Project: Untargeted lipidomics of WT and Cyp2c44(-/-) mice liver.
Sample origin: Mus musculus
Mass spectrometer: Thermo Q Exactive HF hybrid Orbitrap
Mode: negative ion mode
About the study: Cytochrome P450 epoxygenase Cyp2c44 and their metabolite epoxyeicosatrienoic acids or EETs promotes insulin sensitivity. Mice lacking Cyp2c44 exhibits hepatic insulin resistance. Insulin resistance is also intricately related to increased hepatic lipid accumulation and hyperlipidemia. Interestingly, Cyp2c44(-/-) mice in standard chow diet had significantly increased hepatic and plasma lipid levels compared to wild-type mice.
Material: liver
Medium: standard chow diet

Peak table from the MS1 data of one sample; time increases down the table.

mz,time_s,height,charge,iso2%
660.4254,398,8.3e5,1,-
606.3783,398,4.7e5,-,-
371.2814,399,1.1e6,-,-
429.1750,399,1.1e6,-,-
455.3025,399,9.8e5,1,-
423.2530,399,6.7e5,-,-
433.2820,399,6.3e5,-,-
872.5319,399,3.8e5,1,-
487.3294,399,3.2e5,-,-
469.4271,399,3.2e5,-,-
786.4944,399,2.2e5,-,-
489.2999,399,2.1e5,-,-
684.5132,399,1.6e5,-,-
844.4983,399,1.5e5,-,-
846.5149,399,1.3e5,-,-
507.4420,400,3.9e5,-,-
491.2788,400,3.3e5,-,-
223.1344,400,1.5e5,-,-
666.5036,400,1.5e5,-,-
427.3074,401,5.3e5,-,-
545.3991,401,2.4e5,-,-
231.9320,403,1.2e6,-,-
581.4790,403,1.1e6,1,-
411.3130,403,1.1e6,1,-
501.3082,403,9.6e5,-,-
499.3287,403,8.1e5,1,-
467.3749,403,8.0e5,1,-
661.3749,403,7.4e5,-,-
667.5157,403,6.3e5,-,-
441.2867,403,5.6e5,-,-
265.1485,403,5.0e5,-,-
497.3133,403,4.8e5,-,-
411.2768,403,4.3e5,-,-
577.4842,403,4.1e5,-,-
663.5215,403,3.6e5,-,-
613.5076,403,3.1e5,-,-
477.3956,403,3.0e5,-,-
580.4670,403,2.7e5,-,-
639.5200,403,2.6e5,-,-
781.5849,403,2.3e5,-,-
754.4679,403,2.2e5,-,-
213.1137,403,2.2e5,-,-
584.4614,403,2.2e5,-,-
581.5153,403,2.2e5,-,-
489.2354,403,2.1e5,-,-
513.3075,403,2.1e5,-,-
447.1887,403,2.1e5,-,-
765.5897,403,2.1e5,-,-
654.5035,403,2.0e5,-,-
592.4671,403,1.8e5,-,-
699.5411,403,1.8e5,-,-
735.5426,403,1.7e5,-,-
680.5191,403,1.7e5,-,-
274.1018,403,1.7e5,-,-
485.3130,404,1.4e6,-,-
409.3696,404,1.1e6,-,-
881.4988,404,7.7e5,-,-
486.3079,404,6.7e5,-,-
523.4733,404,5.9e5,1,-
467.4116,404,5.9e5,1,-
457.2820,404,4.3e5,-,-
411.3860,404,3.2e5,-,-
732.4473,404,2.8e5,-,-
451.3074,404,2.6e5,-,-
499.3642,404,2.3e5,-,-
502.3045,404,2.1e5,-,-
451.3440,404,1.6e5,-,-
284.1955,404,1.4e5,-,-
345.1203,404,1.4e5,-,-
259.1554,404,1.4e5,-,-
436.3206,405,7.1e5,-,-
475.2839,405,6.7e5,1,-
367.1592,405,6.6e5,-,-
267.2334,405,5.8e5,-,-
491.3161,405,2.4e5,-,-
540.4726,405,1.9e5,-,-
239.1294,405,1.2e5,-,-
667.3890,406,5.0e5,-,-
784.4786,406,3.1e5,-,-
277.2179,407,1.1e5,-,-
439.3802,408,1.1e6,1,-
721.3607,408,7.9e5,1,-
357.3021,408,1.4e5,-,-
760.4790,410,7.3e5,-,-
518.2981,410,1.0e5,-,-
491.4116,411,6.9e5,1,-
671.3941,411,1.4e5,-,-
918.5770,411,1.3e5,-,-
931.5207,412,4.6e5,1,-
471.2576,412,1.5e5,-,-
271.1919,412,1.1e5,-,-
327.2551,413,6.3e5,-,-
510.3571,413,2.9e5,-,-
657.4167,413,2.2e5,-,-
899.5534,413,1.5e5,-,-
523.4379,414,1.3e6,-,-
850.5469,414,6.3e5,1,-
421.3700,414,6.0e5,-,-
914.5422,414,4.4e5,1,-
684.4390,414,1.5e5,-,-
377.2714,415,7.2e5,-,-
405.1762,415,3.8e5,-,-
525.3814,415,2.7e5,-,-
421.2972,415,2.6e5,-,-
371.2085,415,1.6e5,-,-
846.5144,415,1.5e5,-,-
834.4979,415,1.4e5,-,-
611.5250,415,1.3e5,-,-
643.4732,415,1.2e5,-,-
755.5685,415,1.2e5,-,-
779.6056,415,1.2e5,-,-
880.5382,415,1.2e5,-,-
550.4570,415,1.2e5,-,-
459.3621,418,9.5e5,-,-
223.1345,418,1.2e5,-,-
890.5453,419,5.8e5,-,-
922.5341,419,2.1e5,-,-
229.1449,419,1.7e5,-,-
882.5522,420,1.1e6,1,-
425.4022,420,1.0e6,1,-
664.4564,420,7.2e5,1,-
505.4274,420,6.8e5,1,-
227.1294,420,1.9e5,-,-
215.1292,420,1.5e5,-,-
450.3363,421,8.3e5,-,-
601.3886,421,7.8e5,-,-
610.3900,421,4.9e5,-,-
323.2600,421,4.3e5,-,-
439.3074,421,3.2e5,-,-
866.5548,421,1.6e5,-,-
622.4095,422,1.1e6,1,-
403.2709,422,9.9e5,1,-
862.5104,422,7.1e5,1,-
521.4575,422,6.1e5,-,-
852.5037,422,5.4e5,1,-
651.4479,423,1.3e6,1,23
820.5146,423,1.3e6,1,-
535.4375,423,1.3e6,1,-
593.4789,423,1.2e6,-,-
595.4943,423,1.1e6,1,-
577.4833,423,9.3e5,1,-
607.4946,423,8.6e5,1,-
681.4244,423,8.5e5,-,-
579.4991,423,8.5e5,-,-
683.4373,423,8.1e5,-,-
451.3799,423,8.1e5,-,-
637.5050,423,8.0e5,1,-
625.5050,423,7.9e5,1,-
377.2735,423,7.8e5,-,-
664.3812,423,7.7e5,-,-
854.5194,423,7.2e5,1,-
830.5198,423,7.1e5,1,-
345.1563,423,6.9e5,-,-
746.4981,423,6.8e5,1,-
331.1407,423,6.8e5,-,-
375.1671,423,6.7e5,-,-
838.5240,423,6.7e5,1,-
403.1979,423,6.5e5,-,-
665.5355,423,6.5e5,1,-
313.2757,423,6.4e5,-,-
367.3222,423,6.1e5,-,-
359.1720,423,6.0e5,-,-
681.5304,423,5.9e5,1,-
389.1827,423,5.9e5,-,-
387.2033,423,5.6e5,-,-
419.1931,423,5.5e5,-,-
417.2866,423,5.4e5,-,-
229.1083,423,4.9e5,-,-
373.1875,423,4.9e5,-,-
621.5101,423,4.9e5,-,-
524.4404,423,4.9e5,-,-
317.1612,423,4.8e5,-,-
569.4789,423,4.8e5,-,-
481.3925,423,4.7e5,-,-
361.1514,423,4.5e5,-,-
881.4990,423,4.5e5,-,-
339.2910,423,4.4e5,-,-
461.2404,423,4.3e5,-,-
483.4436,423,4.3e5,-,-
477.2347,423,4.2e5,-,-
709.5630,423,4.2e5,-,-
417.1778,423,4.1e5,-,-
475.2190,423,4.0e5,-,-
387.1672,423,4.0e5,-,-
431.2295,423,4.0e5,-,-
333.1564,423,3.7e5,-,-
792.4827,423,3.7e5,-,-
347.1357,423,3.7e5,-,-
505.3461,423,3.7e5,-,-
693.5311,423,3.7e5,-,-
393.2654,423,3.7e5,-,-
373.1509,423,3.6e5,-,-
695.5468,423,3.6e5,-,-
425.3283,423,3.6e5,-,-
624.4921,423,3.6e5,-,-
699.4326,423,3.6e5,-,-
447.2246,423,3.6e5,-,-
375.2029,423,3.5e5,-,-
391.1619,423,3.5e5,-,-
327.1459,423,3.5e5,-,-
